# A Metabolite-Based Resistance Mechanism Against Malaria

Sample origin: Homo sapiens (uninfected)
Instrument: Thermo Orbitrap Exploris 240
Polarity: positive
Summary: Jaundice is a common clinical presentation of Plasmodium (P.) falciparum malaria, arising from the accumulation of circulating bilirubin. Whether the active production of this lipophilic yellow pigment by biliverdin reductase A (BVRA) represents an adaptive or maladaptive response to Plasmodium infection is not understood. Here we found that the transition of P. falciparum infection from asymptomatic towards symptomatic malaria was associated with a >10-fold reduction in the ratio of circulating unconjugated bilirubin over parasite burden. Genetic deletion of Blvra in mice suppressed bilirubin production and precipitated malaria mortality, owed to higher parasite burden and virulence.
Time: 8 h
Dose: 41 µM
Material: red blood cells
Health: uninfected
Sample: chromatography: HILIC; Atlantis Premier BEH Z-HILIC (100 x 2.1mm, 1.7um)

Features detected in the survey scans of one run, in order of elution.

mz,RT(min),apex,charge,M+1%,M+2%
776.5713,0.78,1.2e5,-,-,-
237.1118,0.78,1.1e5,-,-,-
352.3052,0.78,9.8e4,-,-,-
291.2526,0.78,9.8e4,-,-,-
612.4120,0.78,9.5e4,-,-,-
474.2838,0.78,8.5e4,-,-,-
507.3681,0.78,8.4e4,-,-,-
454.3727,0.78,7.9e4,-,-,-
450.2019,0.78,6.4e4,-,-,-
498.2642,0.78,6.4e4,-,-,-
294.2270,0.79,4.8e5,-,-,-
254.1019,0.79,4.5e5,-,-,-
135.0800,0.79,3.6e5,-,-,-
277.2005,0.79,3.6e5,-,-,-
406.2064,0.79,3.5e5,-,-,-
311.1848,0.79,3.5e5,-,-,-
178.0859,0.79,3.4e5,-,-,-
502.2791,0.79,2.5e5,1,31,53
331.1283,0.79,2.5e5,-,-,-
494.2951,0.79,2.5e5,-,-,-
171.1377,0.79,2.5e5,-,-,-
499.2600,0.79,2.4e5,-,-,-
373.1850,0.79,2.3e5,-,-,-
208.0964,0.79,2.2e5,-,-,-
270.1323,0.79,1.9e5,-,-,-
322.2582,0.79,1.8e5,-,-,-
359.1595,0.79,1.7e5,-,-,-
431.2271,0.79,1.6e5,-,-,-
298.2735,0.79,1.5e5,-,-,-
536.2691,0.79,1.5e5,-,-,-
435.2118,0.79,1.5e5,-,-,-
382.2792,0.79,1.4e5,-,-,-
310.2219,0.79,1.4e5,-,-,-
386.2530,0.79,1.3e5,-,-,-
411.1620,0.79,1.3e5,-,-,-
225.1482,0.79,1.3e5,-,-,-
368.2636,0.79,1.3e5,-,-,-
341.1952,0.79,1.2e5,-,-,-
358.2217,0.79,9.2e4,-,-,-
672.5243,0.79,8.8e4,-,-,-
590.4000,0.79,8.8e4,-,-,-
338.2530,0.79,8.1e4,-,-,-
396.3313,0.79,8.0e4,-,-,-
482.2281,0.79,8.0e4,-,-,-
280.2629,0.79,7.6e4,-,-,-
269.1281,0.81,5.0e5,-,-,-
413.1775,0.81,4.3e5,-,-,-
625.1773,0.81,3.6e5,1,40,58
255.1124,0.81,2.6e5,-,-,-
369.1415,0.81,2.1e5,-,-,-
429.1513,0.81,2.1e5,-,-,-
367.2683,0.81,2.0e5,-,-,-
293.1955,0.81,1.5e5,-,-,-
324.2374,0.81,1.4e5,-,-,-
389.1701,0.81,1.4e5,-,-,-
391.1859,0.81,1.2e5,-,-,-
421.1963,0.81,1.1e5,-,-,-
385.1154,0.81,1.1e5,-,-,-
547.2178,0.81,1.0e5,-,-,-
198.1121,0.81,9.0e4,-,-,-
330.2633,0.81,9.0e4,-,-,-
645.2902,0.81,8.2e4,-,-,-
452.3210,0.81,7.3e4,-,-,-
626.1661,0.81,6.8e4,-,-,-
80.0493,0.82,5.3e5,-,-,-
214.1798,0.82,3.2e5,-,-,-
182.1535,0.82,2.9e5,-,-,-
436.2536,0.82,2.6e5,-,-,-
665.2442,0.82,2.6e5,1,37,-
480.2121,0.82,2.4e5,-,-,-
392.2175,0.82,2.1e5,-,-,-
240.0862,0.82,1.8e5,-,-,-
481.2167,0.82,1.8e5,-,-,-
478.1961,0.82,1.6e5,-,-,-
542.2488,0.82,1.5e5,-,-,-
376.1957,0.82,1.3e5,-,-,-
657.2545,0.82,1.2e5,-,-,-
466.1964,0.82,9.9e4,-,-,-
641.2592,0.82,8.5e4,-,-,-
404.2271,0.82,7.6e4,-,-,-
370.2792,0.82,5.7e4,-,-,-
288.2527,0.82,5.7e4,-,-,-
272.1124,0.84,5.1e5,-,-,-
184.0964,0.84,4.2e5,-,-,-
194.0808,0.84,3.7e5,-,-,-
152.0703,0.84,3.2e5,-,-,-
200.1641,0.84,2.8e5,-,-,-
479.2043,0.84,2.8e5,-,-,-
355.1356,0.84,1.6e5,-,-,-
242.1747,0.84,1.5e5,-,-,-
187.0960,0.84,1.2e5,-,-,-
448.1857,0.84,9.2e4,-,-,-
426.2687,0.84,7.2e4,-,-,-
675.3012,0.84,7.2e4,-,-,-
180.0652,0.84,5.2e4,-,-,-
244.1903,0.85,4.9e5,-,-,-
377.1700,0.85,4.7e5,1,21,-
226.1797,0.85,3.8e5,-,-,-
350.1802,0.85,3.2e5,-,-,-
540.2329,0.85,2.8e5,1,33,-
496.2070,0.85,1.5e5,-,-,-
624.1697,0.85,1.3e5,-,-,-
599.2493,0.85,1.2e5,-,-,-
116.1067,0.85,1.1e5,-,-,-
228.2681,0.85,1.0e5,-,-,-
440.2383,0.85,7.9e4,-,-,-
758.5671,0.85,7.2e4,-,-,-
316.1174,0.87,3.1e5,-,-,-
186.1485,0.87,2.1e5,-,-,-
299.1385,0.87,2.0e5,-,-,-
349.1387,0.87,1.9e5,-,-,-
524.2015,0.87,1.8e5,-,-,-
295.2109,0.87,1.5e5,-,-,-
377.1337,0.87,1.4e5,-,-,-
395.1807,0.87,1.4e5,-,-,-
285.1228,0.87,1.4e5,-,-,-
454.3879,0.87,1.4e5,-,-,-
230.1746,0.87,1.4e5,-,-,-
405.1649,0.87,1.3e5,-,-,-
212.1641,0.87,1.3e5,-,-,-
253.2634,0.87,1.2e5,-,-,-
508.2066,0.87,1.1e5,-,-,-
356.2637,0.87,9.5e4,-,-,-
75.0439,0.87,9.0e4,-,-,-
312.2374,0.87,7.3e4,-,-,-
435.1754,0.87,6.5e4,-,-,-
210.1121,0.89,3.9e5,-,-,-
300.2891,0.89,3.4e5,-,-,-
528.2330,0.89,3.2e5,-,-,-
355.1258,0.89,2.4e5,-,-,-
421.1596,0.89,2.3e5,-,-,-
198.1485,0.89,2.3e5,-,-,-
619.1622,0.89,1.9e5,-,-,-
284.1699,0.89,1.8e5,-,-,-
216.1589,0.89,1.7e5,-,-,-
228.1226,0.89,1.5e5,-,-,-
647.2697,0.89,1.4e5,-,-,-
407.1805,0.89,1.3e5,-,-,-
440.3725,0.89,1.2e5,-,-,-
631.2751,0.89,1.1e5,-,-,-
526.2174,0.89,9.8e4,-,-,-
296.2063,0.89,9.4e4,-,-,-
313.1179,0.89,8.4e4,-,-,-
556.2262,0.89,8.2e4,-,-,-
318.1905,0.89,7.0e4,-,-,-
342.2116,0.90,3.8e5,-,-,-
633.2542,0.90,3.8e5,-,-,-
370.2945,0.90,3.8e5,-,-,-
650.4375,0.90,3.3e5,-,-,-
494.4042,0.90,3.2e5,-,-,-
244.1175,0.90,2.7e5,-,-,-
346.3310,0.90,2.5e5,-,-,-
512.2020,0.90,2.5e5,-,-,-
312.2011,0.90,2.5e5,-,-,-
254.1594,0.90,2.1e5,-,-,-
442.3519,0.90,2.0e5,-,-,-
154.0859,0.90,1.9e5,-,-,-
286.2736,0.90,1.8e5,-,-,-
445.2874,0.90,1.8e5,-,-,-
423.2744,0.90,1.6e5,-,-,-
511.3260,0.90,1.2e5,-,-,-
184.1328,0.90,8.1e4,-,-,-
302.1018,0.92,5.3e5,-,-,-
363.1544,0.92,5.1e5,-,-,-
594.3752,0.92,4.4e5,1,33,-
440.3363,0.92,4.1e5,-,-,-
170.1172,0.92,3.6e5,-,-,-
223.1537,0.92,3.4e5,-,-,-
214.1071,0.92,3.3e5,-,-,-
379.1493,0.92,3.3e5,-,-,-
186.2213,0.92,3.2e5,-,-,-
272.2580,0.92,3.1e5,-,-,-
608.3843,0.92,3.1e5,-,-,-
230.1019,0.92,3.0e5,-,-,-
238.1645,0.92,2.9e5,-,-,-
122.0962,0.92,2.9e5,-,-,-
200.0914,0.92,2.7e5,-,-,-
202.1798,0.92,2.7e5,-,-,-
381.1649,0.92,2.6e5,-,-,-
326.2167,0.92,2.3e5,-,-,-
317.1488,0.92,2.2e5,-,-,-
232.1180,0.92,2.2e5,-,-,-
139.1227,0.92,2.0e5,-,-,-
188.1277,0.92,1.9e5,-,-,-
216.1953,0.92,1.4e5,-,-,-
407.1441,0.92,1.3e5,-,-,-
560.2179,0.92,1.2e5,-,-,-
210.0757,0.92,1.2e5,-,-,-
303.1333,0.92,8.6e4,-,-,-
365.1696,0.92,7.2e4,-,-,-
302.1957,0.93,3.8e5,-,-,-
190.9790,0.93,3.7e5,-,-,-
258.1695,0.93,2.8e5,-,-,-
192.9759,0.93,2.5e5,-,-,-
184.1441,0.93,2.3e5,-,-,-
542.2062,0.93,2.1e5,-,-,-
181.9879,0.93,1.5e5,-,-,-
202.1418,0.93,1.3e5,-,-,-
116.0704,0.93,1.2e5,-,-,-
197.1264,0.93,1.0e5,-,-,-
